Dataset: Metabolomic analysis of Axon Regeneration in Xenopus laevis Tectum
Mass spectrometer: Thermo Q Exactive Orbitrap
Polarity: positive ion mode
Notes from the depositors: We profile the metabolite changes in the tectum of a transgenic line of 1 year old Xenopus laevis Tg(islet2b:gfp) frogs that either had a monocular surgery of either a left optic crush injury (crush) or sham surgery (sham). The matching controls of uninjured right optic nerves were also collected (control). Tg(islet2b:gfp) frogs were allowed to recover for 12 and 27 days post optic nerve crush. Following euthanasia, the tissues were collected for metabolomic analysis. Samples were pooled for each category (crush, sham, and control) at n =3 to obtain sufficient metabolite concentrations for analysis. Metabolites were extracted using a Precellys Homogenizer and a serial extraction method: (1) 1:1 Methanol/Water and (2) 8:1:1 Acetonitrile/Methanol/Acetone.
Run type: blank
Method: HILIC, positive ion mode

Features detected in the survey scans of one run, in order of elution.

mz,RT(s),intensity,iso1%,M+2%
193.1328,764,5.0e4,10,-
336.2728,764,5.0e4,18,-
81.0451,764,4.8e4,-,-
139.1224,764,4.8e4,-,-
226.9505,764,4.7e4,-,-
222.1691,764,4.6e4,14,11
95.0605,764,8.9e4,-,-
102.1278,767,2.4e5,7,-
111.0916,767,1.3e5,5,-
100.1121,767,1.1e5,-,-
97.0761,767,7.8e4,-,-
79.9901,767,7.0e4,-,-
106.0862,767,4.9e4,-,-
106.0456,767,4.9e4,-,-
123.0788,767,4.5e4,-,-
74.0968,769,3.0e5,-,-
74.0970,771,3.7e5,-,-
83.0607,772,1.5e5,-,-
79.9901,772,6.3e4,-,-
74.0968,772,3.1e5,-,-
88.1123,774,3.5e5,6,-
105.1103,774,2.4e5,-,-
102.1277,774,2.2e5,-,-
324.1496,774,1.5e5,-,-
75.1001,774,1.4e5,-,-
313.1970,774,1.2e5,-,-
111.0915,774,1.0e5,-,-
100.1121,774,8.2e4,-,-
261.1297,774,7.2e4,-,-
97.0761,774,5.7e4,-,-
103.0947,774,5.0e4,-,-
119.1176,774,4.9e4,-,-
95.0605,774,4.7e4,-,-
74.0717,774,4.5e4,-,-
81.0450,774,4.3e4,-,-
74.0968,777,4.0e5,-,-
102.0914,777,1.6e5,-,-
102.1277,777,2.7e5,6,6
298.3090,777,2.6e5,19,2
332.3295,777,2.3e5,23,3
352.1808,777,2.0e5,24,-
304.2984,777,2.0e5,22,-
75.1001,777,2.0e5,-,-
273.1659,777,1.9e5,15,-
279.0921,777,1.9e5,19,-
282.3142,777,1.9e5,22,9
256.2986,777,1.9e5,18,-
95.0605,777,1.3e5,-,-
83.0607,777,1.3e5,6,-
111.0915,777,1.3e5,-,-
324.1497,777,1.2e5,19,-
167.1536,777,1.1e5,-,-
300.3247,777,1.1e5,16,-
100.1121,777,1.1e5,-,-
144.9816,777,1.1e5,-,-
146.1169,777,1.0e5,7,-
217.1037,777,9.9e4,8,-
313.1970,777,8.9e4,15,-
103.0947,777,8.1e4,14,-
118.1224,777,7.9e4,-,-
353.1437,777,7.1e4,26,-
263.0877,777,7.0e4,19,-
97.0761,777,6.9e4,-,-
337.1447,777,6.3e4,22,-
203.1746,777,6.3e4,8,-
360.3607,777,6.3e4,25,-
81.0450,777,5.6e4,-,-
130.1586,777,5.4e4,9,-
255.1554,777,5.0e4,-,-
196.2052,777,4.9e4,-,-
125.1070,777,4.6e4,-,-
119.1176,777,4.5e4,-,-
261.1297,777,4.4e4,-,-
296.2935,777,4.3e4,22,-
88.1124,780,4.8e4,-,-
273.1661,784,2.0e5,13,-
113.1073,784,1.8e5,-,-
217.1039,784,1.1e5,8,-
313.1972,784,8.7e4,18,-
337.1450,784,8.5e4,21,-
255.1556,784,6.8e4,-,-
261.1299,784,5.6e4,-,-
280.0956,784,4.7e4,-,-
102.0914,786,1.5e5,-,-
86.0967,786,1.0e5,-,-
88.1124,786,6.2e4,-,-
146.9799,786,5.4e4,5,-
83.0607,788,1.2e5,-,-
75.1002,788,1.1e5,-,-
100.1122,788,6.4e4,-,-
95.0605,788,6.2e4,-,-
103.0947,788,5.1e4,-,-
106.0457,788,4.9e4,-,-
97.0761,788,4.6e4,-,-
74.0969,790,1.6e5,-,-
352.1810,791,4.5e5,23,3
298.3092,791,4.4e5,18,2
279.0922,791,4.1e5,20,1
105.0423,791,3.9e5,4,-
113.1072,791,3.5e5,7,-
332.3297,791,3.3e5,23,4
273.1661,791,3.0e5,14,-
282.3144,791,3.0e5,19,7
304.2986,791,2.9e5,21,2
88.1123,791,2.8e5,5,-
256.2988,791,2.6e5,18,-
324.1498,791,2.1e5,23,3
167.1537,791,1.9e5,11,7
217.1039,791,1.9e5,9,-
263.0878,791,1.6e5,18,4
300.3248,791,1.5e5,22,-
146.1170,791,1.5e5,7,3
337.1449,791,1.5e5,18,-
353.1439,791,1.4e5,24,4
313.1972,791,1.3e5,14,-
215.1246,791,1.3e5,10,-
203.1747,791,1.3e5,11,-
102.1278,791,1.3e5,-,-
118.1225,791,1.1e5,6,-
255.1556,791,1.1e5,14,-
83.0607,791,1.0e5,-,-
360.3609,791,9.1e4,25,-
261.1298,791,9.1e4,9,-
296.2936,791,8.7e4,19,-
75.1002,791,8.4e4,-,-
111.0916,791,7.8e4,-,-
125.1071,791,7.4e4,7,-
130.1587,791,7.2e4,8,-
305.1558,791,7.2e4,13,-
196.2053,791,7.1e4,15,-
277.1130,791,6.5e4,25,-
139.1225,791,5.8e4,-,-
331.2077,791,5.6e4,15,-
153.1381,791,5.2e4,8,-
193.1329,791,5.0e4,12,-
226.9506,791,5.0e4,-,-
132.1015,791,4.9e4,8,21
146.9798,791,4.9e4,-,-
79.9901,791,4.9e4,-,-
182.1897,791,4.8e4,17,-
100.1122,791,4.7e4,-,-
119.1177,791,4.7e4,-,-
346.3090,791,4.6e4,28,-
240.1796,791,4.5e4,8,-
250.2003,791,4.3e4,-,-
312.2883,791,4.2e4,19,-
116.1069,791,4.2e4,-,-
146.9799,792,5.2e4,-,-
104.1070,797,4.2e5,-,-
86.0968,798,1.8e5,-,-
88.1124,798,1.0e5,-,-
74.0969,799,3.2e5,-,-
113.1072,799,2.3e5,8,-
102.1278,799,1.9e5,8,5
273.1661,799,1.5e5,-,-
83.0607,799,9.7e4,7,-
217.1039,799,7.8e4,-,-
337.1449,799,7.5e4,-,-
313.1972,799,6.9e4,-,-
111.0916,799,6.8e4,-,-
255.1556,799,5.3e4,13,-
100.1122,799,4.8e4,-,-
105.0424,801,1.0e5,-,-
104.1070,802,4.0e5,-,-
146.9798,803,5.0e4,-,-
105.1103,804,3.1e5,6,-
113.1072,804,2.8e5,-,-
104.1090,804,4.3e4,-,-
102.1278,806,2.6e5,6,-
83.0607,806,1.4e5,5,-
111.0916,806,1.2e5,7,-
95.0605,806,7.9e4,-,-
87.1000,806,7.7e4,-,-
100.1122,806,7.6e4,-,-
103.0948,806,7.0e4,-,-
97.0761,806,6.1e4,-,-
79.9901,806,5.6e4,-,-
352.1810,808,3.2e5,21,3
332.3298,808,2.9e5,-,-
273.1661,808,2.2e5,12,-
256.2988,808,1.9e5,-,-
217.1039,808,1.3e5,9,-
353.1439,808,1.1e5,-,-
313.1972,808,1.0e5,14,-
118.1225,808,9.4e4,6,-
337.1450,808,8.8e4,23,-
215.1246,808,8.0e4,9,-
255.1556,808,6.6e4,15,-
261.1298,808,5.8e4,14,-
305.3019,808,5.4e4,9,-
305.1558,808,5.2e4,-,-
144.9817,809,1.8e5,-,-
146.9799,809,8.2e4,-,-
74.0969,810,4.8e5,-,-
105.0423,814,3.3e5,12,-
88.1123,814,3.0e5,9,-
102.1278,814,1.8e5,-,-
83.0607,814,1.2e5,-,-
95.0606,814,8.2e4,-,-
79.9901,814,4.9e4,-,-
113.1072,816,4.4e5,-,-
282.3143,816,4.4e5,-,-
273.1660,816,4.0e5,13,-
74.0968,816,3.1e5,-,-
167.1537,816,3.1e5,10,6
146.1170,816,2.9e5,-,-
263.0878,816,2.8e5,16,-
217.1038,816,2.5e5,9,-
313.1971,816,1.6e5,-,-
333.3330,816,1.3e5,9,-
277.1129,816,1.2e5,22,-
261.1298,816,1.1e5,10,-
255.1556,816,1.1e5,-,-
280.0955,816,9.7e4,-,-
305.1557,816,9.5e4,-,-
331.2076,816,8.1e4,-,-
270.2780,816,6.6e4,17,-
226.9506,816,6.5e4,-,-
354.1471,816,6.4e4,14,-
155.1439,816,6.3e4,-,-
279.0830,816,5.0e4,-,-
102.1278,819,2.2e5,-,-
100.1122,819,7.0e4,-,-
87.1000,819,6.6e4,-,-
103.0948,819,6.0e4,-,-
97.0762,819,4.8e4,-,-
105.0423,822,4.4e5,7,-
337.1449,822,1.0e5,20,-
352.1809,823,4.2e5,23,-
279.0921,823,4.0e5,20,-
273.1660,823,2.8e5,14,-
263.0878,823,1.9e5,-,-
217.1038,823,1.7e5,-,-
324.1498,823,1.7e5,22,2
125.1070,823,1.4e5,-,-
215.1246,823,1.1e5,-,-
261.1298,823,8.6e4,-,-
333.3330,823,8.5e4,-,-
255.1556,823,8.0e4,14,-
139.1225,823,7.8e4,-,-
196.2053,823,7.3e4,-,-
305.1558,823,6.8e4,-,-
153.1381,823,6.7e4,-,-
331.2076,823,5.0e4,21,-
141.1381,823,4.6e4,-,-
349.1818,823,4.4e4,-,-
83.0607,825,1.6e5,5,-
298.3092,826,4.5e5,-,-
102.1278,826,3.8e5,7,-
332.3297,826,3.4e5,-,-
282.3143,826,3.2e5,-,-
304.2986,826,2.9e5,22,-
256.2988,826,2.6e5,18,-
111.0916,826,2.6e5,6,-
146.1170,826,2.3e5,-,-
167.1537,826,2.0e5,-,-
300.3248,826,1.7e5,23,-
353.1438,826,1.5e5,-,-
100.1122,826,1.3e5,-,-
118.1225,826,1.3e5,-,-
95.0606,826,1.1e5,-,-
296.2935,826,9.6e4,22,-
360.3609,826,9.2e4,-,-
97.0762,826,8.6e4,-,-
130.1587,826,8.4e4,-,-
94.0653,826,6.4e4,-,-
116.1069,826,6.2e4,7,-
119.1177,826,6.0e4,-,-
123.0788,826,5.8e4,-,-
101.1074,826,5.5e4,-,-
81.0451,826,5.1e4,-,-
114.1276,826,5.0e4,-,-
108.0807,826,4.9e4,-,-
79.9901,828,5.7e4,-,-
313.1971,832,1.3e5,16,-
353.1842,832,1.3e5,-,-
240.1796,832,6.6e4,-,-
597.3375,832,5.2e4,35,-
493.3115,832,5.1e4,28,-
296.2420,832,4.8e4,15,-
620.4343,832,4.6e4,43,-
250.2003,832,4.3e4,15,-
332.3297,833,4.8e5,25,3
282.3143,833,4.6e5,21,6
304.2985,833,4.1e5,20,3
146.1170,833,4.0e5,7,3
144.9816,833,3.8e5,4,42
256.2987,833,3.7e5,17,2
273.1660,833,3.5e5,14,-
167.1537,833,3.3e5,10,6
263.0878,833,2.9e5,20,5
300.3248,833,2.8e5,20,-
324.1498,833,2.3e5,22,-
132.1015,833,2.2e5,8,8
217.1038,833,2.2e5,8,-
353.1438,833,2.1e5,28,3
125.1070,833,2.0e5,7,-
118.1225,833,1.8e5,6,-
203.1747,833,1.7e5,13,-
296.2935,833,1.4e5,21,-
277.1129,833,1.3e5,20,-
360.3608,833,1.3e5,30,-
139.1225,833,1.2e5,8,-
130.1587,833,1.2e5,9,-
153.1381,833,1.1e5,6,-
261.1298,833,1.0e5,10,-
196.2052,833,1.0e5,15,-
312.2883,833,9.1e4,17,-
305.1557,833,8.9e4,11,-
116.1069,833,8.4e4,-,-
141.1381,833,8.1e4,7,-
193.1329,833,8.0e4,11,-
119.1177,833,7.8e4,-,-
346.3090,833,7.5e4,24,-
155.1439,833,6.9e4,-,-
331.2076,833,6.8e4,17,-
270.2780,833,6.8e4,14,-
182.1897,833,6.7e4,13,-
118.0861,833,5.9e4,-,-
318.2778,833,5.6e4,26,23
576.4082,833,5.4e4,34,-
122.0962,833,5.3e4,-,-
371.0907,833,5.2e4,23,-
349.1818,833,5.0e4,19,-
280.2987,833,5.0e4,19,-
114.1276,833,4.9e4,-,-
641.3636,833,4.9e4,38,-
254.2832,833,4.8e4,18,-
532.3822,833,4.8e4,33,-
158.1534,833,4.7e4,-,-
318.2908,833,4.6e4,21,47
127.1227,833,4.5e4,-,-
308.2418,833,4.5e4,15,-
314.3039,833,4.4e4,20,-
336.2729,833,4.2e4,19,-
215.1246,835,1.7e5,10,-
337.1449,835,1.1e5,22,-
255.1556,835,9.6e4,-,-
226.9505,835,5.8e4,-,-
173.0778,835,5.1e4,-,-
88.1124,836,2.3e5,-,-
102.0914,838,1.8e5,-,-
282.3143,840,4.4e5,20,5
332.3296,840,4.3e5,25,4
146.1170,840,3.9e5,7,2
256.2987,840,3.6e5,16,-
304.2985,840,3.6e5,22,3
273.1660,840,3.3e5,13,-
167.1536,840,2.9e5,11,6
263.0878,840,2.8e5,17,4
324.1498,840,2.7e5,23,-
300.3248,840,2.6e5,21,3
125.1070,840,2.3e5,7,-
217.1038,840,2.3e5,7,-
111.0915,840,2.3e5,-,-
132.1015,840,2.1e5,9,8
353.1438,840,2.0e5,29,-
203.1746,840,1.7e5,10,-
118.1224,840,1.6e5,7,-
215.1246,840,1.6e5,9,-
296.2935,840,1.5e5,22,-
360.3608,840,1.2e5,24,-
313.1971,840,1.2e5,17,-
130.1586,840,1.2e5,9,-
277.1129,840,1.2e5,23,-
139.1225,840,1.1e5,6,-
153.1380,840,1.1e5,8,-
337.1448,840,1.0e5,20,-
196.2052,840,9.0e4,12,-
255.1556,840,9.0e4,12,-
312.2882,840,8.8e4,20,-
261.1297,840,8.3e4,12,-
193.1328,840,8.0e4,-,-
119.1177,840,8.0e4,-,-
141.1381,840,7.8e4,8,-
116.1068,840,7.8e4,-,-
305.1556,840,7.5e4,11,-
240.1795,840,7.4e4,12,-
155.1439,840,6.9e4,-,-
346.3089,840,6.6e4,29,-
270.2779,840,6.3e4,20,-
118.0861,840,6.3e4,-,-
331.2076,840,6.2e4,16,-
296.2419,840,5.7e4,-,-
182.1896,840,5.6e4,17,-
318.2778,840,5.5e4,19,22
597.3372,840,5.4e4,33,-
280.2987,840,5.3e4,17,-
576.4080,840,5.1e4,34,-
371.0906,840,5.0e4,24,-
226.9505,840,5.0e4,-,-
114.1276,840,4.9e4,-,-
349.1817,840,4.8e4,17,-
158.1534,840,4.8e4,-,-
173.0778,840,4.7e4,-,-
620.4342,840,4.6e4,38,-
250.2002,840,4.6e4,-,-
122.0962,840,4.6e4,-,-
553.3113,840,4.4e4,25,-
532.3821,840,4.4e4,33,-
